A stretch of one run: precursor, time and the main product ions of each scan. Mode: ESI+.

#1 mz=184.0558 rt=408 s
96.044[9],
97.967[40],
100.942[8],
101.003[8],
102.045[13],
102.996[11],
104.049[35],
111.054[9],
115.053[36],
118.063[10],
120.043[39],
121.042[15],
122.051[7],
123.988[8],
126.966[11],
129.056[77],
134.919[8],
138.054[19],
141.059[8],
143.059[8],
144.042[8],
147.043[7],
155.061[44],
156.068[100],
162.039[9],
171.065[8],
171.089[7],
182.044[9]

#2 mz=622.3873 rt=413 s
116.069[14],
120.081[28],
147.111[9],
157.061[9],
177.033[9],
213.125[5],
215.131[7],
229.155[33],
233.164[35],
240.138[10],
242.147[6],
257.163[8],
258.144[11],
261.160[6],
263.139[5],
275.170[14],
283.127[8],
326.207[19],
388.253[21],
446.237[6],
469.293[5],
487.321[6],
492.317[26],
492.818[11],
548.858[10],
549.864[7],
619.342[5],
622.392[100]

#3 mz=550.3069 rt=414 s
110.058[3],
111.044[2],
116.070[4],
120.079[3],
128.070[20],
129.101[2],
131.048[3],
140.144[13],
141.145[2],
144.066[3],
146.081[4],
170.081[30],
171.084[3],
188.091[26],
189.093[2],
200.165[100],
201.168[7],
212.103[2],
229.154[6],
251.147[2],
326.208[4],
363.227[8],
547.271[2],
550.310[7]

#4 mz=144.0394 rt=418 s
95.048[4],
99.961[8],
100.930[4],
101.059[6],
102.945[7],
103.053[24],
103.957[3],
106.057[9],
113.039[3],
114.040[4],
115.055[5],
116.049[100],
117.052[20],
118.061[4],
119.932[5],
121.009[8],
127.000[11],
129.057[6],
131.057[5],
132.042[4],
134.920[4]

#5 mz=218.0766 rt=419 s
108.026[7],
108.045[7],
115.059[8],
117.057[15],
118.070[7],
119.047[9],
120.043[7],
130.064[9],
132.046[10],
132.069[10],
143.073[10],
156.044[10],
158.058[7],
160.038[19],
161.044[11],
165.069[11],
169.084[8],
172.080[8],
174.056[12],
175.065[16],
177.045[10],
190.048[10],
190.086[32],
191.087[42],
192.091[23],
202.050[100],
203.056[22],
204.090[7]

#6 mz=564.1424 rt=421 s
116.069[16],
120.081[34],
128.070[10],
130.049[67],
171.112[11],
185.164[11],
229.154[11],
233.165[20],
268.096[14],
283.120[100],
284.124[29],
294.078[10],
294.113[12],
306.114[10],
308.126[26],
309.136[27],
310.145[55],
311.095[11],
311.146[16],
321.109[26],
322.107[13],
336.121[53],
337.128[39],
340.099[34],
368.094[12],
409.148[17],
410.141[13],
443.127[19]

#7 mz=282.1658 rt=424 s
105.033[7],
115.053[10],
120.080[3],
142.041[5],
143.050[2],
155.059[4],
178.078[3],
189.073[3],
190.078[7],
191.085[55],
192.093[91],
193.097[17],
194.100[2],
202.077[22],
203.086[28],
204.092[19],
205.065[2],
205.101[16],
206.105[2],
219.078[5],
220.088[100],
221.092[22],
231.081[4],
235.111[10],
236.115[2]

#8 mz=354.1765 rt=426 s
105.033[63],
106.014[15],
120.081[27],
129.099[16],
146.064[20],
166.995[17],
172.109[16],
174.046[17],
178.045[16],
184.076[52],
185.077[16],
189.133[16],
209.081[19],
211.072[16],
220.086[39],
225.119[20],
226.105[18],
235.111[23],
239.114[19],
254.082[31],
255.078[19],
268.101[27],
283.123[23],
284.128[37],
285.129[27],
296.128[100],
323.021[17],
330.177[19]

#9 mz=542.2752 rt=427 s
116.070[100],
117.072[9],
120.081[10],
136.075[34],
137.078[7],
155.079[9],
183.149[34],
211.144[9],
213.086[20],
229.155[29],
252.136[8],
284.161[15],
285.163[7],
312.155[12],
314.122[9],
326.210[7],
337.222[24],
365.220[9],
367.205[7],
430.228[10],
437.210[26],
437.718[7],
475.222[13],
485.738[20],
486.241[10],
528.283[25],
528.783[8],
540.329[8]

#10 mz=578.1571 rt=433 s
116.070[19],
130.050[8],
134.027[100],
145.060[8],
213.124[13],
220.097[13],
267.102[8],
268.099[8],
282.113[10],
283.121[65],
284.127[46],
285.128[11],
296.129[14],
299.075[33],
303.099[19],
307.119[8],
308.131[10],
309.137[18],
340.101[13],
341.104[9],
342.115[34],
343.116[11],
370.110[24],
397.141[8],
427.129[10],
445.143[52],
446.147[15],
447.141[7]

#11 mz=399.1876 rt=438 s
102.036[6],
105.031[5],
110.069[4],
114.054[40],
116.070[100],
117.073[6],
148.041[6],
152.946[5],
181.066[7],
203.038[3],
207.082[4],
209.059[8],
211.111[6],
224.080[5],
225.090[7],
227.069[5],
238.123[4],
239.106[5],
241.072[5],
242.082[8],
243.085[4],
243.207[5],
266.117[6],
283.122[4],
284.130[22],
286.144[32],
287.149[5],
336.158[5]

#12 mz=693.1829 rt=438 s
145.060[7],
162.022[7],
177.034[11],
179.048[31],
207.089[9],
210.012[12],
219.089[13],
220.097[90],
221.101[11],
229.154[14],
231.044[9],
233.060[13],
283.121[15],
296.128[38],
308.091[68],
308.128[13],
309.095[11],
309.136[42],
310.142[22],
311.151[73],
312.155[16],
324.107[18],
326.210[7],
339.055[15],
340.064[8],
342.116[100],
343.118[27],
344.112[7]

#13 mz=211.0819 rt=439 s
98.059[8],
114.091[3],
115.054[27],
138.127[3],
139.054[4],
140.049[14],
140.143[3],
141.051[2],
142.064[6],
154.073[6],
166.066[4],
167.061[24],
168.067[10],
169.076[100],
170.079[9],
183.149[2],
185.071[3],
192.068[10],
193.076[68],
194.081[8]

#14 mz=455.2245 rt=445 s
126.102[100],
127.105[10],
144.113[3],
233.105[3],
246.114[2],
261.135[4],
268.133[2],
283.119[3],
286.143[2],
296.131[3],
324.197[3],
352.192[13],
353.196[4],
366.219[3],
383.243[3],
394.214[2],
411.238[10],
455.229[3]

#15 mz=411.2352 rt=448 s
110.059[36],
111.064[6],
126.101[25],
128.070[100],
129.074[10],
129.101[11],
130.086[94],
131.048[35],
131.090[6],
157.075[7],
197.082[6],
207.044[7],
211.109[6],
227.070[8],
239.108[7],
262.047[6],
266.081[6],
268.099[8],
276.082[7],
283.119[14],
286.147[18],
291.102[18],
319.092[23],
320.101[15],
325.069[7],
350.178[28],
383.758[7],
392.200[11]

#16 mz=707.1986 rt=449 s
107.992[2],
130.049[4],
177.032[3],
179.048[2],
211.021[4],
220.097[11],
233.105[5],
265.031[6],
283.119[2],
295.122[2],
296.128[4],
306.149[3],
308.092[4],
324.160[100],
325.163[22],
326.164[3],
338.121[3],
340.064[6],
356.132[25],
357.136[7]

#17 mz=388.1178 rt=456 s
131.050[5],
136.973[58],
147.026[36],
148.030[9],
149.023[10],
154.985[9],
214.986[8],
220.042[11],
228.046[15],
230.962[5],
250.087[9],
255.065[6],
265.103[6],
268.083[5],
296.107[10],
297.095[5],
297.118[8],
323.094[8],
324.105[6],
339.117[7],
340.103[10],
341.133[35],
342.110[7],
343.133[6],
367.113[8],
368.094[10],
385.121[100],
386.125[26]

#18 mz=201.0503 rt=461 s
95.049[2],
98.057[7],
100.073[3],
102.044[5],
103.053[20],
103.137[3],
105.041[3],
115.054[11],
116.976[3],
117.068[16],
120.043[10],
124.111[2],
125.115[4],
126.045[11],
127.054[68],
128.062[38],
129.044[4],
129.068[11],
131.048[12],
141.070[3],
145.065[20],
154.073[5],
155.058[100],
156.054[12],
169.133[5],
183.044[2],
190.077[3],
197.130[3]

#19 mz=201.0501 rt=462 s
95.048[5],
98.058[5],
101.950[2],
103.054[30],
105.044[2],
110.058[2],
115.053[10],
116.062[2],
117.070[9],
120.044[14],
124.111[5],
126.046[11],
127.053[72],
128.061[36],
129.044[5],
129.068[11],
130.073[3],
131.049[19],
131.074[2],
132.052[3],
145.063[9],
146.066[3],
154.073[6],
155.058[100],
156.062[13],
169.100[2],
169.134[3],
197.131[3]

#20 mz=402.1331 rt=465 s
103.053[15],
114.093[17],
117.065[13],
130.047[14],
131.050[13],
134.978[70],
143.037[16],
146.059[15],
147.111[20],
149.973[13],
152.949[28],
158.097[17],
170.956[15],
187.008[19],
203.044[19],
206.039[14],
247.029[16],
247.076[19],
248.033[14],
299.102[19],
313.093[15],
313.128[17],
318.179[13],
325.066[18],
328.145[27],
356.139[100],
357.149[25],
370.111[13]

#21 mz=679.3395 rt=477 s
213.139[4],
217.119[11],
221.129[4],
241.134[16],
242.137[3],
249.124[27],
250.127[6],
269.129[100],
270.131[18],
310.192[31],
311.195[7],
314.171[32],
315.174[8],
338.186[70],
339.189[13],
346.174[2],
366.182[56],
367.185[11],
368.188[3],
463.234[25],
464.238[8],
465.245[2],
679.341[3]

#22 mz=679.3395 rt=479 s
184.111[3],
213.138[3],
217.118[10],
221.129[5],
241.133[14],
242.137[4],
249.124[33],
250.127[3],
269.129[100],
270.131[20],
310.191[34],
311.194[6],
314.171[49],
315.175[7],
326.246[2],
338.187[75],
339.189[20],
346.175[3],
366.181[55],
367.184[12],
463.234[34],
464.238[8],
679.342[5]

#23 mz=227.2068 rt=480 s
100.075[8],
103.054[5],
108.065[4],
115.057[5],
116.000[4],
118.943[5],
120.056[5],
121.029[16],
124.963[4],
125.068[10],
127.928[4],
130.935[5],
134.954[4],
142.118[5],
148.052[5],
149.023[100],
150.027[20],
151.029[11],
157.007[6],
165.071[5],
166.079[5],
166.097[5],
170.189[8],
181.097[10],
184.203[4],
185.071[4],
220.089[6],
227.209[5]

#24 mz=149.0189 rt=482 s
100.892[3],
100.914[4],
103.054[100],
104.056[32],
105.041[17],
106.046[10],
108.015[7],
110.008[4],
111.045[5],
112.003[6],
116.004[6],
117.072[5],
118.062[10],
121.039[20],
123.095[10],
126.965[3],
130.038[11],
131.050[41],
131.070[6],
132.069[13],
135.030[9],
135.104[7],
137.008[8],
146.995[6],
147.087[7],
149.021[33]

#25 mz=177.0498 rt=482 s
97.996[5],
101.003[22],
101.949[6],
102.044[10],
102.949[6],
103.053[8],
104.047[7],
108.078[8],
111.998[5],
115.054[13],
116.061[5],
117.069[18],
120.950[5],
121.029[62],
121.074[11],
122.061[9],
123.977[5],
125.070[7],
127.054[9],
128.060[9],
130.015[7],
132.045[5],
134.962[6],
136.096[14],
146.070[6],
149.023[100],
150.034[7],
158.102[7]

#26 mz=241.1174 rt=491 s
103.053[27],
105.069[13],
107.048[77],
115.053[14],
128.062[16],
129.070[11],
134.037[15],
135.043[71],
135.079[20],
137.060[17],
141.069[11],
145.064[15],
149.059[12],
152.062[22],
153.068[12],
155.058[12],
163.076[33],
165.070[49],
166.076[22],
167.086[28],
177.069[17],
183.080[13],
194.072[17],
195.079[26],
211.076[50],
212.083[100],
213.089[59],
214.095[11]

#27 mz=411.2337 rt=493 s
105.032[10],
126.102[100],
127.104[6],
128.117[24],
197.061[6],
233.104[6],
246.114[6],
256.133[7],
261.135[7],
268.102[10],
268.132[11],
283.122[13],
284.127[6],
296.127[7],
310.142[7],
324.197[18],
325.200[9],
348.208[6],
351.160[7],
352.191[32],
353.192[6],
366.219[9],
376.200[7],
383.243[27],
384.245[9],
394.212[16],
395.213[8],
411.238[65]

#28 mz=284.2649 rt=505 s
105.032[10],
106.035[2],
115.053[8],
127.054[4],
142.041[8],
155.061[5],
165.068[4],
178.077[4],
189.070[4],
190.077[5],
191.085[72],
192.093[100],
193.096[14],
202.078[27],
203.085[35],
204.091[13],
205.101[18],
206.103[4],
211.144[3],
214.218[5],
219.082[4],
220.088[96],
221.093[20],
222.091[2],
226.249[2],
235.112[9],
236.115[2],
267.242[4]

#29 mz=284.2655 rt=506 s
95.084[3],
103.054[4],
105.032[10],
105.068[3],
115.052[6],
127.052[4],
131.048[3],
142.042[3],
155.059[4],
178.076[4],
189.072[5],
190.078[8],
191.086[69],
192.093[100],
193.096[21],
202.078[19],
203.085[31],
204.093[20],
205.101[16],
214.217[8],
215.220[4],
219.081[6],
220.088[98],
221.092[28],
235.113[9],
267.245[6],
270.054[6],
284.269[5]

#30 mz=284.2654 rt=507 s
97.101[3],
105.032[5],
105.069[2],
115.053[10],
128.062[5],
131.049[4],
142.042[7],
152.946[3],
155.061[4],
178.077[3],
190.077[8],
191.086[68],
192.093[100],
193.096[25],
202.078[25],
203.086[23],
204.092[14],
205.100[10],
206.102[5],
214.213[5],
219.081[8],
220.088[99],
221.093[18],
231.081[4],
235.111[7],
240.041[2],
267.243[4],
270.053[11]

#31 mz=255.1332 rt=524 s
103.054[20],
105.069[12],
107.048[100],
109.028[7],
115.053[12],
117.069[11],
123.043[12],
128.062[14],
135.044[81],
136.046[7],
141.070[11],
152.062[62],
153.067[9],
155.053[6],
165.070[51],
166.076[23],
167.086[41],
176.063[13],
177.071[29],
178.075[8],
183.079[6],
194.072[10],
195.079[27],
211.074[19],
212.082[12],
212.236[7],
213.091[59],
214.094[8]

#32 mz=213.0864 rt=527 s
98.059[4],
103.053[23],
104.060[7],
105.042[6],
107.048[100],
108.052[4],
109.029[7],
115.053[7],
121.028[8],
128.062[12],
129.067[7],
135.043[38],
136.047[5],
141.069[11],
151.054[7],
152.062[58],
153.065[9],
154.073[3],
165.070[63],
166.076[15],
167.086[17],
168.089[3],
169.067[3],
176.061[13],
177.069[12],
178.074[6],
194.073[5],
195.080[4]

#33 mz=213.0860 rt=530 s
98.059[7],
103.053[23],
104.059[7],
105.033[7],
107.048[100],
108.051[8],
109.028[9],
115.054[9],
121.029[9],
128.062[10],
129.069[9],
135.043[53],
136.046[5],
141.070[5],
143.085[6],
151.055[5],
152.062[51],
153.065[8],
154.072[4],
165.070[53],
166.076[15],
167.085[24],
176.062[18],
177.070[15],
179.058[6],
181.064[5],
194.072[8],
195.081[6]

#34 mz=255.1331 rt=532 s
103.053[15],
104.059[3],
107.048[71],
108.051[5],
109.028[6],
121.028[9],
123.043[11],
128.061[4],
129.069[4],
135.043[86],
136.047[6],
151.054[4],
152.061[34],
153.066[5],
165.070[25],
166.076[12],
167.086[29],
168.089[5],
176.062[7],
177.070[20],
178.075[4],
194.073[4],
195.080[22],
196.085[4],
199.075[3],
212.083[4],
213.091[100],
214.094[14]

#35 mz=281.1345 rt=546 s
105.034[3],
105.069[3],
107.085[7],
115.053[12],
127.054[3],
135.079[6],
142.042[3],
144.057[3],
155.060[5],
178.077[6],
189.068[3],
190.079[6],
191.086[56],
192.093[100],
192.122[3],
193.097[19],
202.077[18],
203.084[19],
204.092[18],
205.102[9],
206.105[3],
219.081[8],
220.088[94],
221.092[20],
222.096[3],
231.081[5],
235.112[9],
263.104[3]

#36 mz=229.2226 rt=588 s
96.079[3],
107.081[2],
117.931[3],
124.968[4],
126.967[5],
136.973[2],
152.954[2],
159.080[2],
172.206[100],
173.167[2],
173.208[9],
174.210[4],
179.056[3],
181.096[4],
182.099[2],
192.090[3],
220.085[4]

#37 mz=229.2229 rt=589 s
125.069[3],
126.077[2],
172.206[100],
173.208[12],
181.095[2],
191.109[2],
202.080[2]

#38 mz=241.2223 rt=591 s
97.099[62],
98.059[63],
98.103[13],
99.060[14],
105.078[18],
108.996[17],
109.064[15],
111.045[21],
113.058[11],
120.080[49],
121.079[10],
125.988[12],
135.077[13],
136.942[12],
139.002[11],
153.067[12],
154.073[53],
157.009[10],
163.992[11],
165.069[19],
166.975[19],
168.058[16],
171.047[12],
184.206[100],
185.214[10],
191.023[12],
205.055[11],
239.199[19]

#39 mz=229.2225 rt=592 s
95.016[3],
98.061[2],
100.001[5],
109.073[2],
116.971[3],
118.964[4],
120.003[4],
124.051[3],
125.071[5],
132.063[3],
142.075[3],
143.067[2],
143.958[3],
146.073[2],
147.063[3],
150.809[3],
153.925[2],
163.119[3],
165.071[2],
166.077[3],
172.205[100],
173.207[5],
179.005[3],
191.086[4],
195.073[3],
202.077[11],
225.183[3],
226.179[3]

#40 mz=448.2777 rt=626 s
95.085[28],
101.004[27],
110.103[15],
112.075[15],
114.089[30],
152.060[19],
155.012[21],
175.033[33],
180.003[21],
199.033[14],
213.089[16],
255.094[20],
280.052[19],
302.111[14],
348.221[20],
375.213[14],
379.110[32],
390.101[100],
391.104[48],
404.164[21],
405.121[57],
407.142[20],
418.094[23],
433.118[75],
436.102[47],
437.110[19],
445.312[31],
446.198[25]

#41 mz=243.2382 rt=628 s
95.087[17],
98.059[100],
105.039[20],
105.056[23],
105.069[53],
112.021[20],
113.057[26],
115.999[23],
116.953[18],
117.065[18],
120.080[68],
125.068[26],
132.040[27],
146.012[24],
148.074[24],
153.023[18],
153.065[68],
154.075[18],
154.090[32],
155.059[23],
158.109[20],
162.972[82],
165.064[21],
167.024[35],
186.222[61],
199.151[22],
203.081[17],
217.134[20]

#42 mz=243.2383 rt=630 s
97.028[15],
97.046[16],
98.060[58],
101.010[17],
103.053[34],
105.068[13],
111.043[15],
113.059[17],
115.054[14],
116.971[18],
120.080[100],
125.028[14],
130.025[16],
131.049[18],
133.048[17],
139.056[18],
153.944[18],
154.074[32],
158.048[14],
162.973[18],
168.917[29],
175.038[14],
180.959[15],
182.012[17],
186.221[44],
192.097[21],
200.170[21],
202.078[15]

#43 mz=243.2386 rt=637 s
95.083[21],
97.026[7],
98.059[30],
99.062[10],
102.063[10],
105.071[11],
113.134[9],
115.052[11],
117.914[7],
120.080[37],
121.083[14],
128.142[9],
131.049[14],
132.995[10],
154.074[36],
154.982[9],
162.971[10],
165.093[10],
168.056[7],
171.904[9],
172.114[10],
186.220[100],
187.033[10],
187.225[19],
190.991[8],
221.093[9],
231.092[8],
239.205[9]

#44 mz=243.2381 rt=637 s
97.063[7],
97.099[6],
98.059[21],
98.977[6],
113.096[6],
115.052[12],
116.060[6],
120.079[52],
123.053[8],
124.990[5],
127.013[5],
131.051[8],
136.031[6],
154.072[18],
155.076[7],
162.974[9],
165.071[6],
166.087[10],
166.919[5],
168.063[6],
173.061[6],
185.078[6],
186.221[100],
187.224[24],
197.032[5],
214.108[7],
228.086[8],
240.213[5]

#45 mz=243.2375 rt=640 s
98.059[31],
98.985[9],
103.054[33],
105.069[26],
112.047[17],
115.023[9],
120.080[100],
125.003[15],
130.057[14],
130.087[11],
131.036[18],
142.077[10],
148.119[13],
148.960[15],
152.040[13],
153.979[14],
154.073[28],
154.939[13],
163.947[13],
168.047[15],
168.917[9],
172.113[12],
175.033[12],
186.222[42],
186.984[11],
187.235[10],
217.153[11],
220.068[12]

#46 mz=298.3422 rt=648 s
95.047[3],
95.085[8],
96.087[4],
97.065[4],
99.010[3],
105.032[4],
111.960[3],
115.052[12],
119.084[4],
119.964[3],
123.114[6],
139.037[5],
169.089[3],
183.104[3],
192.094[3],
193.097[6],
197.119[4],
203.086[4],
205.102[4],
211.132[4],
220.090[15],
221.092[5],
225.149[16],
239.162[4],
240.172[4],
265.115[3],
295.226[100],
296.230[22]

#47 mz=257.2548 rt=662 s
95.084[10],
101.949[9],
103.055[5],
109.104[6],
129.053[6],
130.132[11],
136.074[7],
146.068[6],
152.957[8],
154.073[5],
156.083[5],
157.063[5],
165.069[6],
165.881[6],
166.063[6],
167.072[20],
168.094[14],
169.107[6],
170.993[5],
175.035[6],
196.882[5],
198.128[6],
200.236[100],
201.244[5],
206.978[5],
221.127[6],
230.869[5],
243.138[5]

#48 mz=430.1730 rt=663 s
134.956[8],
143.119[10],
147.115[9],
152.056[18],
152.950[16],
159.978[8],
175.036[11],
178.991[10],
185.165[16],
188.068[8],
205.098[8],
212.114[9],
231.085[8],
237.110[10],
279.161[13],
304.078[9],
317.119[11],
328.107[8],
352.141[18],
353.086[9],
358.125[10],
372.133[13],
387.162[8],
398.828[13],
400.121[8],
412.164[8],
415.158[21],
430.178[100]

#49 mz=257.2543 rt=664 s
95.047[6],
95.083[11],
98.104[4],
101.949[18],
105.973[5],
107.046[5],
109.101[4],
110.068[4],
119.958[5],
124.047[5],
127.085[4],
134.952[5],
136.076[5],
137.099[9],
149.189[5],
151.053[5],
155.083[7],
165.069[5],
167.073[18],
168.076[4],
200.237[100],
201.242[6],
215.124[5],
235.108[5],
240.154[7],
241.265[5],
243.103[6],
243.138[6]

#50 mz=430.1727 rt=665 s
119.081[23],
135.055[11],
143.116[12],
152.057[23],
157.011[14],
173.959[13],
189.245[10],
210.185[12],
215.138[11],
216.195[12],
233.128[11],
259.964[10],
283.120[12],
329.123[22],
345.109[12],
351.130[16],
352.135[18],
359.662[15],
369.138[15],
371.165[13],
373.098[12],
375.161[20],
387.118[18],
387.157[32],
403.155[18],
404.155[13],
428.332[16],
430.177[100]

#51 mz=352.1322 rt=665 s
113.001[1],
121.010[1],
213.038[2],
214.036[1],
227.090[3],
237.071[1],
239.055[1],
240.066[1],
241.031[2],
241.071[1],
252.049[1],
255.045[1],
255.082[2],
268.044[5],
269.045[1],
283.072[1],
294.058[4],
294.093[1],
295.064[1],
310.088[7],
311.094[1],
322.090[14],
323.093[3],
336.105[8],
337.113[15],
338.114[5],
339.108[2],
352.137[100]

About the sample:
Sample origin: Photorhabdus or Xenorhabdus
Acquired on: impact
Preparation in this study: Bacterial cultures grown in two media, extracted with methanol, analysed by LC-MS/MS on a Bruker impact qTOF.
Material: bacterial culture extract
Method: Bruker impact qTOF LC-MS/MS
Extract: methanol
Project: PhotoXeno Thai screen
Accession: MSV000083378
